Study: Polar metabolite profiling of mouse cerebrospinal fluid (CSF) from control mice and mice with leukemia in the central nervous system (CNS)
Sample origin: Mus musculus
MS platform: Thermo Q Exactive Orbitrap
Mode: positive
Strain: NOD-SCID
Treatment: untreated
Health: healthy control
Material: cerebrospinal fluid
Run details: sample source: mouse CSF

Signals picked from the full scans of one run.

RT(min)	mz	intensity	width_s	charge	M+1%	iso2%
10.64	210.076	3.8e5	18	-	-	-
10.64	436.341	3.0e5	32	-	-	-
10.64	120.044	2.5e5	10	-	-	-
10.64	152.070	2.5e5	25	-	-	-
10.64	425.092	2.4e5	35	-	-	-
10.64	248.124	2.2e5	10	-	-	-
10.64	119.089	1.9e5	24	-	-	-
10.67	201.050	1.3e6	14	-	-	-
10.67	197.092	8.2e5	81	-	-	-
10.67	393.113	6.8e5	18	-	-	-
10.67	208.045	6.0e5	40	-	-	-
10.67	230.053	3.9e5	14	-	-	-
10.67	144.102	3.4e5	10	-	-	-
10.67	207.076	3.3e5	30	-	-	-
10.70	128.034	1.6e6	78	-	-	-
10.70	244.045	1.1e6	21	-	-	-
10.70	316.065	5.9e5	65	-	-	-
10.70	426.123	5.3e5	56	-	-	-
10.70	183.040	3.4e5	11	-	-	-
10.70	431.079	3.3e5	29	-	-	-
10.70	379.086	2.7e5	59	-	-	-
10.70	174.131	2.6e5	27	-	-	-
10.70	164.008	2.2e5	10	-	-	-
10.70	74.098	2.1e5	6	-	-	-
10.72	212.055	1.8e6	19	-	-	-
10.72	194.044	4.3e5	24	-	-	-
10.72	230.075	4.1e5	8	-	-	-
10.72	230.077	4.0e5	10	-	-	-
10.72	424.144	3.8e5	70	-	-	-
10.72	367.076	3.3e5	16	-	-	-
10.72	333.042	3.2e5	19	-	-	-
10.72	279.118	2.3e5	14	-	-	-
10.72	351.139	2.1e5	18	-	-	-
10.72	349.075	1.9e5	16	-	-	-
10.75	391.086	1.3e6	21	1	16	-
10.75	160.108	4.6e5	62	-	-	-
10.75	207.061	3.5e5	37	-	-	-
10.75	341.098	1.8e5	10	-	-	-
10.78	328.086	1.2e6	16	-	-	-
10.78	224.083	6.6e5	466	-	-	-
10.78	353.107	3.4e5	38	-	-	-
10.78	430.097	3.0e5	83	-	-	-
10.78	395.128	1.9e5	11	-	-	-
10.80	357.081	3.3e5	107	-	-	-
10.80	225.086	2.9e5	75	-	-	-
10.80	351.091	2.1e5	8	-	-	-
10.83	165.087	2.5e6	6	-	-	-
10.83	272.076	1.4e6	54	1	12	-
10.83	387.091	7.6e5	62	-	-	-
10.83	335.072	6.1e5	13	-	-	-
10.83	335.096	4.9e5	29	-	-	-
10.83	205.154	4.4e5	16	-	-	-
10.83	198.039	4.0e5	53	-	-	-
10.83	189.066	3.6e5	89	-	-	-
10.83	337.123	3.2e5	51	-	-	-
10.83	243.097	2.5e5	27	-	-	-
10.83	109.076	2.0e5	16	-	-	-
10.83	110.060	1.9e5	18	-	-	-
10.83	172.024	1.9e5	10	-	-	-
10.86	347.071	2.4e6	21	1	13	-
10.86	199.107	2.3e6	49	1	11	-
10.86	306.081	1.3e6	57	-	-	-
10.86	390.102	8.8e5	70	-	-	-
10.86	356.118	7.4e5	22	-	-	-
10.86	266.149	4.5e5	22	-	-	-
10.86	414.124	4.4e5	18	-	-	-
10.86	333.081	3.4e5	30	-	-	-
10.86	238.055	3.4e5	18	-	-	-
10.86	262.055	3.2e5	67	-	-	-
10.86	414.102	2.9e5	40	-	-	-
10.86	253.102	2.8e5	25	-	-	-
10.86	280.193	2.6e5	18	-	-	-
10.86	442.155	2.6e5	10	-	-	-
10.86	193.060	2.6e5	144	-	-	-
10.86	392.129	2.6e5	24	-	-	-
10.86	332.060	2.1e5	19	-	-	-
10.88	319.076	8.2e5	18	-	-	-
10.88	334.076	7.9e5	92	-	-	-
10.88	454.155	5.6e5	22	-	-	-
10.88	496.128	2.4e5	56	-	-	-
10.88	194.092	2.4e5	32	-	-	-
10.88	74.098	2.2e5	14	-	-	-
10.88	369.054	2.2e5	8	-	-	-
10.88	84.064	2.1e5	11	-	-	-
10.88	145.170	2.0e5	29	-	-	-
10.91	233.113	2.5e6	11	1	9	-
10.91	420.112	1.1e6	57	-	-	-
10.91	229.118	6.8e5	60	-	-	-
10.91	268.044	4.0e5	24	-	-	-
10.91	353.118	3.4e5	60	-	-	-
10.91	381.112	3.0e5	46	-	-	-
10.91	346.233	2.4e5	29	-	-	-
10.91	256.045	2.1e5	13	-	-	-
10.91	329.097	1.9e5	11	-	-	-
10.91	384.092	1.9e5	16	-	-	-
10.91	361.087	1.8e5	14	-	-	-
10.94	100.087	1.3e6	24	-	-	-
10.94	387.054	1.2e6	24	1	20	-
10.94	342.138	8.0e5	32	-	-	-
10.94	408.160	7.8e5	11	-	-	-
